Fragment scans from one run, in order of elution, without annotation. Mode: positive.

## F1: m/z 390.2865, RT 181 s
{"mzs": [83.0508,85.0665,86.0981,87.0457,89.0613,93.0716,95.0508,99.0458,107.0874,109.0667,120.0826,121.1032,123.0825,125.0981,127.0774,143.1089,149.0257,149.0985,150.0291,163.1146,165.0938,167.0366,167.0707,209.1574,227.1685,291.2010,309.2120,327.2165],
 "intensities": [37,42,38,36,48,37,52,98,64,60,49,37,41,84,68,56,999,35,54,34,34,103,42,46,38,83,108,56]}

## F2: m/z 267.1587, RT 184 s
{"mzs": [81.0705,85.0654,93.0703,95.0496,95.0870,97.0663,99.0444,105.0702,107.0858,109.0651,109.1014,119.0873,121.0650,121.1029,123.0806,145.1032,147.1188,149.0981,163.1138,183.1015,189.1274,191.1066,209.1172,231.1380,245.0471,249.1123,249.1482,267.1616],
 "intensities": [346,298,249,320,279,241,532,245,351,352,225,259,264,296,367,257,216,264,213,320,227,298,307,330,351,263,434,999]}

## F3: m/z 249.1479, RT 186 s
{"mzs": [81.0705,85.0654,93.0704,95.0496,95.0859,99.0444,105.0703,107.0859,109.0652,119.0858,121.0650,121.1014,123.0807,131.0857,133.1012,135.0803,145.1011,147.1168,159.0803,163.1139,173.0961,175.1117,187.0755,189.1273,191.1093,231.1382,233.1532,249.1506],
 "intensities": [227,233,255,157,176,230,230,199,296,212,183,154,233,208,171,188,275,175,185,144,162,171,176,186,192,172,148,999]}

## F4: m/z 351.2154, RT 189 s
{"mzs": [81.0712,85.0655,93.0703,95.0496,95.0860,97.0653,99.0445,105.0704,107.0858,109.0651,111.0820,119.0857,121.1014,123.0806,125.0962,127.0754,133.1012,135.0805,147.1168,149.0961,153.0908,163.1141,165.0909,167.1070,183.1018,293.1773,333.2112,351.2203],
 "intensities": [41,33,45,42,51,37,83,30,57,89,48,38,35,50,53,35,35,52,32,40,40,36,37,38,40,66,61,999]}

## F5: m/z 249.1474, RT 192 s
{"mzs": [81.0705,85.0662,93.0704,95.0506,95.0859,99.0445,105.0703,107.0871,109.0651,119.0873,121.0650,123.0807,125.0966,131.0858,133.1013,135.0805,145.1010,147.1169,149.0962,151.1137,157.1012,163.1139,173.1350,175.1118,189.0908,191.1065,233.1575,249.1504],
 "intensities": [164,267,296,138,180,306,194,169,238,152,141,236,207,162,226,175,164,164,117,137,120,132,115,187,118,189,156,999]}

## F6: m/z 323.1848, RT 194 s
{"mzs": [81.0705,85.0653,93.0704,95.0506,95.0861,97.0653,99.0445,107.0859,109.0651,109.1015,111.0820,119.0858,120.0811,121.1014,123.0807,125.0600,125.0962,133.1014,135.0805,137.0962,149.0960,151.1137,153.0910,161.0961,163.1118,181.0494,305.1794,323.1823],
 "intensities": [86,107,127,122,117,117,252,138,187,81,122,91,88,155,164,87,110,104,152,101,101,118,118,89,142,172,114,999]}

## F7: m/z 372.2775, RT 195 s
{"mzs": [81.0705,95.0496,95.0860,99.0445,105.0704,107.0493,107.0860,109.0652,109.1014,114.0918,123.0806,125.0962,127.0755,127.1118,131.0491,133.1012,135.0806,143.1065,147.1169,153.0932,155.1067,163.1120,173.0600,197.0596,273.1892,275.2049,291.1948,311.2267],
 "intensities": [356,407,402,999,372,412,526,489,390,462,490,517,459,348,454,345,530,333,408,334,348,331,440,393,533,343,980,625]}

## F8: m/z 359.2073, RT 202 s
{"mzs": [79.0556,81.0704,83.0861,93.0704,95.0506,95.0860,97.0653,97.1016,99.0445,107.0858,109.0650,111.0807,121.0664,123.0821,125.0598,125.0978,133.1014,135.0805,143.0703,153.0910,155.1067,167.0725,181.0497,209.1205,209.1567,245.1422,279.1954,295.1899],
 "intensities": [404,416,761,550,405,642,544,560,852,718,637,561,495,486,458,999,426,479,979,391,411,675,592,940,431,573,506,825]}

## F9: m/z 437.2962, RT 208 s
{"mzs": [81.0704,83.0502,85.0657,89.0602,93.0702,95.0497,95.0862,97.0657,99.0444,107.0860,109.0652,109.1022,111.0812,121.1016,123.0435,123.0806,125.0961,127.0763,133.1022,135.0808,145.1021,149.0971,153.0923,167.0713,199.1346,217.1439,419.2828,437.2918],
 "intensities": [26,20,23,38,25,25,35,19,44,43,25,21,20,23,25,35,47,20,19,26,19,21,18,22,21,26,48,999]}

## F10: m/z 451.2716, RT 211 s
{"mzs": [81.0705,89.0603,93.0704,95.0506,95.0861,97.0654,97.1016,99.0445,107.0860,109.0664,111.0821,123.0807,125.0962,127.0756,135.0806,137.0616,149.0961,153.0912,155.0705,165.0906,189.1148,227.1313,245.1422,251.1248,335.1823,393.2240,433.2594,451.2687],
 "intensities": [23,22,25,34,27,24,21,45,30,47,28,35,65,25,24,43,22,21,23,23,24,33,33,35,59,55,64,999]}

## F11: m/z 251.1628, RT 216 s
{"mzs": [81.0704,85.0653,93.0704,95.0860,99.0445,99.0809,105.0703,107.0858,109.0651,109.1015,111.0807,113.0600,119.0857,123.0806,125.0963,133.1012,135.0806,147.1169,149.0963,151.1118,157.1012,169.1223,175.1118,191.1430,193.1223,215.1432,233.1533,251.1621],
 "intensities": [64,128,264,80,75,47,84,87,97,47,76,48,47,166,124,234,61,63,56,172,59,192,117,45,57,61,138,999]}

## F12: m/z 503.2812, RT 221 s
{"mzs": [81.0705,83.0498,89.0602,93.0703,95.0506,95.0869,97.0662,99.0445,105.0713,107.0859,109.0651,109.1015,111.0806,119.0861,121.1028,123.0807,125.0977,133.0861,133.1030,137.0600,149.0979,153.0928,161.0981,163.1140,185.0809,213.1150,359.1700,503.2831],
 "intensities": [24,31,52,25,29,29,19,43,20,38,25,25,29,26,20,31,49,40,25,34,22,22,19,22,31,27,27,999]}

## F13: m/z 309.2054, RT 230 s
{"mzs": [81.0705,93.0703,95.0859,99.0444,99.0809,105.0702,107.0858,109.0651,109.1014,119.0857,121.1013,123.0806,125.0962,127.1118,133.1011,135.0821,137.0961,145.1012,149.0981,151.1116,155.1065,163.1115,167.0703,273.1846,275.2050,291.2003,293.2156,309.2093],
 "intensities": [449,638,665,979,776,412,743,494,650,487,500,835,757,522,514,445,387,370,535,539,399,471,490,503,497,999,446,978]}

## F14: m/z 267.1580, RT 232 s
{"mzs": [81.0705,85.0662,93.0704,95.0507,95.0860,97.0651,99.0445,99.0809,105.0714,107.0860,109.0651,109.1015,111.0808,119.0871,121.1013,123.0807,125.0978,133.1012,135.0804,145.1012,149.0962,151.1120,191.1068,209.1171,231.1378,233.1573,249.1486,267.1565],
 "intensities": [114,82,111,89,136,72,154,75,71,137,89,95,79,94,109,115,93,113,66,71,66,70,74,133,78,75,118,999]}

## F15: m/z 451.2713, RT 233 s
{"mzs": [81.0706,89.0603,93.0703,95.0506,95.0870,99.0445,107.0858,109.0663,109.1016,119.0858,121.0414,121.0666,123.0822,125.0963,135.0823,137.0595,139.0502,145.1013,149.0961,163.1142,165.0930,249.1513,291.1615,309.1731,335.1883,419.2406,433.2589,451.2682],
 "intensities": [46,58,54,39,52,56,46,37,42,35,33,50,43,65,34,61,56,35,36,36,55,35,32,67,42,61,79,999]}

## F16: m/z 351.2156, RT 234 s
{"mzs": [81.0704,85.0654,93.0704,95.0498,95.0859,99.0445,105.0701,107.0871,109.0652,109.1015,111.0806,119.0858,121.1029,123.0820,125.0978,133.1011,135.0807,137.0961,145.1011,147.1188,149.0960,165.0908,167.1069,183.1018,183.1407,209.1202,333.2107,351.2143],
 "intensities": [130,80,141,87,154,171,94,111,129,88,96,128,116,144,109,74,77,85,81,81,110,77,76,83,122,88,118,999]}

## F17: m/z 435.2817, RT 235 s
{"mzs": [81.0705,89.0604,93.0704,95.0497,95.0860,99.0445,107.0859,109.0650,109.1026,111.0808,121.0664,121.1028,123.0809,125.0598,125.0962,127.0755,149.0599,149.0962,167.0701,177.0544,181.0497,181.0854,183.1015,199.1326,208.0727,209.0801,377.2310,435.2775],
 "intensities": [37,31,35,31,50,41,46,37,43,36,51,37,31,29,67,36,56,29,67,53,46,44,29,39,35,86,61,999]}

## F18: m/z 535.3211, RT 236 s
{"mzs": [81.0705,83.0503,83.0865,89.0603,93.0704,95.0496,95.0859,97.1023,99.0444,107.0859,109.0653,109.1016,125.0963,133.0862,133.1024,137.0600,149.0960,167.0699,189.1137,227.1270,251.1249,309.1667,335.1821,379.2101,419.2423,477.2878,517.3170,535.3256],
 "intensities": [33,27,27,67,29,34,32,28,32,56,42,35,77,45,28,68,31,39,28,54,31,63,38,33,49,46,41,999]}

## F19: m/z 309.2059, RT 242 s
{"mzs": [81.0704,93.0704,95.0496,95.0860,99.0444,99.0809,105.0704,107.0858,109.0664,109.1015,111.0807,119.0871,121.1014,123.0806,125.0599,125.0963,127.1119,133.1012,135.0822,147.1188,149.0982,151.1118,245.0690,273.1895,275.2050,291.2003,293.1793,309.2103],
 "intensities": [799,754,530,769,999,654,499,841,572,520,469,581,568,725,458,727,441,514,411,481,456,492,522,440,509,996,436,717]}

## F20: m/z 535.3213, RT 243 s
{"mzs": [81.0705,89.0603,93.0704,95.0496,95.0859,97.1018,99.0447,107.0857,109.0650,109.1023,119.0856,123.0806,125.0962,127.0764,133.1023,137.0598,189.1138,227.1261,251.1288,309.1663,335.1826,379.2074,393.2280,401.2156,419.2453,477.2797,517.3206,535.3282],
 "intensities": [47,46,49,44,47,43,52,64,51,36,37,49,76,32,32,52,36,41,32,45,76,37,38,40,40,50,45,999]}

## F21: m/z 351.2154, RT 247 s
{"mzs": [79.0555,81.0713,83.0505,85.0663,93.0704,95.0497,95.0870,97.0662,99.0455,99.0809,105.0715,107.0859,109.0664,109.1014,111.0821,119.0860,121.1029,123.0822,125.0978,127.0769,133.1031,135.0821,147.1189,149.0982,163.1140,167.1091,333.2111,351.2139],
 "intensities": [22,45,24,23,49,35,47,22,48,28,28,46,49,38,30,29,36,39,39,22,33,27,26,31,23,22,36,999]}

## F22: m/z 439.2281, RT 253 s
{"mzs": [81.0713,83.0862,89.0611,93.0713,95.0495,95.0860,97.0652,97.1017,99.0443,105.0703,107.0860,109.0650,109.1015,119.0857,121.1013,123.0805,125.0962,133.1013,149.0962,157.1223,163.1118,195.0998,211.0973,213.1153,227.1273,251.1257,267.1198,439.2288],
 "intensities": [97,55,53,103,77,129,58,61,56,55,94,71,89,57,75,77,124,74,110,76,67,61,117,84,97,73,79,999]}

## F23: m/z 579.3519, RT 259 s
{"mzs": [79.0552,81.0704,83.0861,87.0447,89.0602,93.0703,95.0497,95.0861,97.1015,99.0443,107.0858,109.0647,109.1015,111.0805,123.0805,125.0962,133.0860,135.0813,184.0735,213.1116,227.1283,227.1640,363.2141,379.2078,437.2520,463.2659,521.3113,579.3527],
 "intensities": [96,180,105,108,243,116,110,138,121,138,167,136,107,122,101,273,123,100,185,114,115,204,114,112,114,190,110,999]}

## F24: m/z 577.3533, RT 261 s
{"mzs": [81.0713,83.0497,83.0861,89.0602,93.0703,95.0495,95.0860,97.0662,97.1017,99.0456,107.0859,109.0651,109.1016,111.0807,123.0821,125.0963,133.1013,149.0983,175.0970,189.1149,193.1216,201.1273,213.1123,227.1272,363.2145,385.2220,387.2386,463.2698],
 "intensities": [687,421,548,519,498,488,843,363,476,411,774,592,560,487,447,999,427,486,486,627,362,457,864,628,513,436,526,518]}

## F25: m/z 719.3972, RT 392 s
{"mzs": [85.0771,87.0452,89.0611,98.9851,107.0192,112.0881,115.0771,117.0841,117.0924,133.0875,146.9350,190.7769,225.8362,226.9036,323.9668,485.3820,486.3908,512.2242,529.4067,530.4156,599.4504,600.4614,640.4418,640.5457,719.3981],
 "intensities": [24,18,56,20,11,44,52,9,60,56,14,16,13,163,14,204,23,14,177,20,127,53,12,47,999]}

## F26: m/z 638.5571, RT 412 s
{"mzs": [85.0773,85.1018,86.1059,87.9023,99.1180,101.0974,102.0055,111.1181,113.1338,117.0926,127.1493,133.0878,175.1345,219.2738,255.2725,313.3152,314.3191,431.7020,447.3530],
 "intensities": [60,999,72,40,106,58,39,71,54,450,49,43,63,60,205,206,46,47,47]}

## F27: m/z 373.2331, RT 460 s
{"mzs": [90.9771,110.9312,128.1124,151.0855,287.7475,327.1930,327.2271,328.2308,373.2343],
 "intensities": [691,24,22,25,24,61,999,215,171]}

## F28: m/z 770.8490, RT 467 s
{"mzs": [80.9493,89.0610,90.9781,158.9640,159.9698,216.9250,226.9304,226.9513,227.9587,286.9608,286.9952,294.9395,296.8714,306.8986,362.9258,363.9357,430.9131],
 "intensities": [33,14,355,454,12,26,59,999,43,11,85,65,39,12,202,11,107]}

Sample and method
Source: Homo sapiens
Instrument: Q Exactive
Preparation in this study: Prewashed swabs wetted with 50% ethanol; extracts analyzed by data dependent LC-MS/MS on a Q Exactive.
Extract: 50% ethanol swab
Material: skin and surface swab
Study: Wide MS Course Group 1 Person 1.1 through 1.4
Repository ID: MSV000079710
